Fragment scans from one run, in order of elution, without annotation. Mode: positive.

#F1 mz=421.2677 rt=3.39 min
112.9996 29
169.0252 100
195.0352 23
198.9599 15
257.0035 22
275.0070 15
323.2268 17
338.9650 24
339.2107 27
421.2692 83

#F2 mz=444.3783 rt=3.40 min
59.0631 84
323.2231 6
324.2302 14
384.2522 5
444.3784 100

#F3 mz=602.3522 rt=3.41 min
217.0180 17
219.1730 4
221.1721 11
250.1766 10
266.1723 5
384.1899 4
408.3056 16
481.2015 4
482.2240 8
602.3549 100

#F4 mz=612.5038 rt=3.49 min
279.2360 12
297.2454 8
371.2359 5
457.0048 9
487.0495 7
487.0613 9
549.4909 9
577.4773 9
595.4746 38
612.4980 100

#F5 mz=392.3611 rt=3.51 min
59.0624 73
113.0609 6
149.0227 100
150.0267 65
167.0312 13
168.0345 7
271.9296 7
279.1568 5
280.1646 19
392.3587 41

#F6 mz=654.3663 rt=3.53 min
353.1870 6
581.2705 16
637.3358 100
654.3643 14

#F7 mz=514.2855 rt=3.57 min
203.1407 5
219.1733 55
296.1238 44
335.3293 6
353.3449 3
419.3450 8
419.3733 3
428.9492 2
479.3680 3
514.2841 100

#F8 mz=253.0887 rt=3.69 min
59.0629 41
116.9682 64
134.9789 6
195.0355 100
253.0889 10

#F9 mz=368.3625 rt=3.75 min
59.0630 100
149.0219 9
221.0839 4
333.2797 5
351.2143 7
368.3628 29

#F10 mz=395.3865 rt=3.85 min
59.0624 23
135.1200 15
151.1498 20
232.9838 46
377.3505 18
377.3731 28
378.2516 21
378.2859 13
378.3290 35
395.3848 100

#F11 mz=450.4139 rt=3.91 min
59.0630 27
89.0613 9
151.0990 14
329.3040 7
341.0572 6
347.3150 100
433.1395 7
433.2025 6
433.3902 33
450.4088 67

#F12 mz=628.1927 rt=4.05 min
223.0641 24
266.9998 18
281.0516 20
297.0813 8
341.0177 18
355.0697 93
371.1011 100
429.0848 15
445.1205 28
628.1938 50

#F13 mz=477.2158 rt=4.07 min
59.0643 6
117.0078 7
165.0278 13
183.0409 25
195.0308 6
229.0015 69
379.1048 14
414.9482 13
435.1665 100
477.2145 75

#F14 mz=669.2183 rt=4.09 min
59.0629 21
195.0335 4
203.1372 3
219.1742 16
669.2216 100

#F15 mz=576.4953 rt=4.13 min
279.2307 69
447.3409 6
523.4385 6
541.4645 11
559.4684 100
576.4946 62

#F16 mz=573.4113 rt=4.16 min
59.0630 19
195.0357 17
415.2740 4
555.3567 2
556.4797 11
573.4147 100

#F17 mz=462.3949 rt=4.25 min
166.0886 10
203.1081 10
341.0178 14
399.3698 7
427.3583 13
429.0844 7
444.3832 87
445.1153 10
445.3618 40
462.3906 100

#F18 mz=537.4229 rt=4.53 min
59.0632 19
195.0332 8
239.0004 2
281.0571 2
282.0505 6
372.9390 2
479.3787 2
504.1019 4
520.1365 4
537.4249 100

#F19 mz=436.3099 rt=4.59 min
98.9765 3
374.2694 8
376.2878 63
394.3004 17
436.3079 100

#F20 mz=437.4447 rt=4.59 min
83.0867 8
100.1129 100
375.2804 6
376.2868 4
377.2909 48
395.2934 9
395.3134 4
437.4474 35

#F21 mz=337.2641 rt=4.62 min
59.0647 27
173.0476 6
174.9209 6
201.0446 28
216.9619 10
238.0903 9
279.0933 100
337.2628 24

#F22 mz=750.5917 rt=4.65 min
413.2655 100
750.5925 25

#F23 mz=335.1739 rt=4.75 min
57.0719 14
193.0395 9
223.0559 20
228.1491 10
243.1813 10
256.9571 11
271.2076 44
279.1130 18
283.1477 32
335.1772 100

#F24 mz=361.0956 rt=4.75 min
163.0824 11
223.0532 16
229.0028 10
240.9885 24
257.0033 13
258.9927 18
279.1178 21
300.9859 15
305.0332 11
361.0940 100

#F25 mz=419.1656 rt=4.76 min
57.0736 7
71.0868 19
85.1030 11
127.1489 13
149.0237 59
275.1639 18
293.1765 8
362.0986 5
363.1006 10
419.1641 100

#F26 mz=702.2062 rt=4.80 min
281.0503 17
341.0174 19
355.0704 47
371.1016 42
429.0884 34
445.1173 34
643.2881 100
644.2937 49
667.1777 12
702.2120 82

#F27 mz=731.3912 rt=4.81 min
111.0920 75
184.0682 5
621.3076 3
643.2903 4
713.4795 4
731.3948 100

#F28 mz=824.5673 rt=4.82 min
184.0734 33
621.3130 23
638.3369 11
704.3000 33
720.2638 7
720.2928 9
722.3113 16
764.3428 10
806.5637 100
824.5764 100

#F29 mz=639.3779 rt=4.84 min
279.1143 8
335.1767 9
336.1804 11
453.1211 9
454.1250 13
509.1828 22
510.1857 35
565.2446 11
566.2473 42
622.3090 100

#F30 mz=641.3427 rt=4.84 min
511.1879 9
512.1920 16
567.2533 5
568.2551 14
623.3163 4
624.3170 100
641.3404 16

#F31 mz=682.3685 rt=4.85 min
59.0631 4
509.1862 10
510.1857 19
565.2444 6
566.2510 18
621.3085 21
622.3092 100
682.3690 86

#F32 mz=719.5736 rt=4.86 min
184.0736 41
659.2491 4
677.2610 2
701.5524 5
716.9699 2
719.5643 100

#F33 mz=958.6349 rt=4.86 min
338.3391 8
509.1832 9
565.2449 11
621.3083 100
958.6407 46

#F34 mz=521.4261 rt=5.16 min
59.0629 44
195.0362 8
392.2008 4
459.0916 3
504.3253 7
521.4269 100

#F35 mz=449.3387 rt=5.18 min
59.0632 100
195.0398 15
196.0393 15
197.0404 6
253.0882 7
255.1026 5
431.3969 12
449.3372 33

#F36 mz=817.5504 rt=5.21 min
219.1737 19
503.2920 11
576.2695 16
632.3328 33
688.3954 64
697.5125 12
744.4525 18
759.5732 13
800.5259 12
817.5485 100

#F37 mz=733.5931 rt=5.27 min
184.0726 36
675.5402 100
733.5826 32

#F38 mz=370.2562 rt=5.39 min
86.0990 3
118.9193 9
136.9336 3
162.9472 38
180.9592 6
222.0226 9
240.0308 3
262.2515 23
361.2515 31
370.2587 100

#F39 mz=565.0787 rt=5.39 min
195.0367 22
329.0072 15
353.0497 4
371.0522 100
565.0800 8

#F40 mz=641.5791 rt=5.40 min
59.0627 15
165.0950 2
195.0367 13
196.0332 2
371.0530 5
430.3770 2
565.0681 2
624.2974 2
624.3405 5
641.5776 100

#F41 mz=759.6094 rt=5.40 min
184.0735 36
701.5566 100

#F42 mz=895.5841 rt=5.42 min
184.0726 17
701.5576 100
895.5872 19

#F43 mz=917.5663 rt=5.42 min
540.4803 6
664.4612 21
723.5375 100
917.5663 11

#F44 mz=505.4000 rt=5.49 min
59.0630 38
165.0936 2
403.3543 2
429.3850 3
445.3634 16
447.3977 2
463.3625 5
464.3349 2
487.4178 2
505.3975 100

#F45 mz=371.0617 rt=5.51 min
59.0613 8
116.9686 34
162.9456 16
195.0370 100
232.9778 8
268.2662 13
268.9487 29
329.0046 23
353.0468 8
361.7526 10

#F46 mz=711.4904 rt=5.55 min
528.4741 65
652.4666 100

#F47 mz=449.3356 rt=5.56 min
59.0623 56
164.0800 6
165.0937 9
166.0944 11
167.0958 5
195.0387 6
413.3641 4
419.2335 4
431.3814 100
449.3398 61

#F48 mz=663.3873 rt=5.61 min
184.0683 4
195.0370 10
217.0169 85
469.3156 18
469.3527 32
469.3752 14
522.4440 11
522.4670 6
586.2970 7
663.3907 100

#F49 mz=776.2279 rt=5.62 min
184.0728 35
281.0478 17
341.0181 17
355.0706 49
371.1009 37
429.0876 32
445.1175 23
503.1050 22
593.4561 31
776.2297 100

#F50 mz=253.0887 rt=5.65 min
59.0630 44
116.9684 68
134.9787 7
195.0361 100
253.0887 11

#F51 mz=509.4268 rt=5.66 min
59.0634 100
99.1150 9
165.0914 24
195.0360 4
195.0478 4
263.2576 17
448.9965 74
451.3607 20
474.3301 14
492.2973 28

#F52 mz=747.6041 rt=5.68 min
184.0731 60
491.3503 3
689.5595 81
741.5516 4
747.6005 100

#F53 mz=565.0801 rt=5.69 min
195.0361 29
268.9469 4
310.9914 5
329.0055 13
371.0546 100
565.0822 10

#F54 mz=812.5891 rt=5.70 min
184.0731 15
754.5333 100
812.5925 33

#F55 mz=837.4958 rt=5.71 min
569.4572 9
577.5182 49
693.4376 13
752.5129 63
779.5283 5
793.5081 5
837.4962 100

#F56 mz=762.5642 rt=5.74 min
184.0719 18
551.5062 2
577.5190 1
621.4875 26
704.5206 8
704.5604 4
762.5624 100

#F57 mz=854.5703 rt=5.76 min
184.0731 15
577.5162 50
837.5431 7
854.5667 100

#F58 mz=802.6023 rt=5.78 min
219.1747 100
220.1781 62
729.4644 4
785.5278 30

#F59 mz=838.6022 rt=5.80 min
184.0737 13
780.5499 100
838.6017 20

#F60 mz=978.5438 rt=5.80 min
116.9674 11
195.0353 100
806.5140 5
978.5511 76

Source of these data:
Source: Homo sapiens
Clinical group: bipolar disorder (type I)
Material: fasted plasma
Method: positive mode QTOF
Dataset: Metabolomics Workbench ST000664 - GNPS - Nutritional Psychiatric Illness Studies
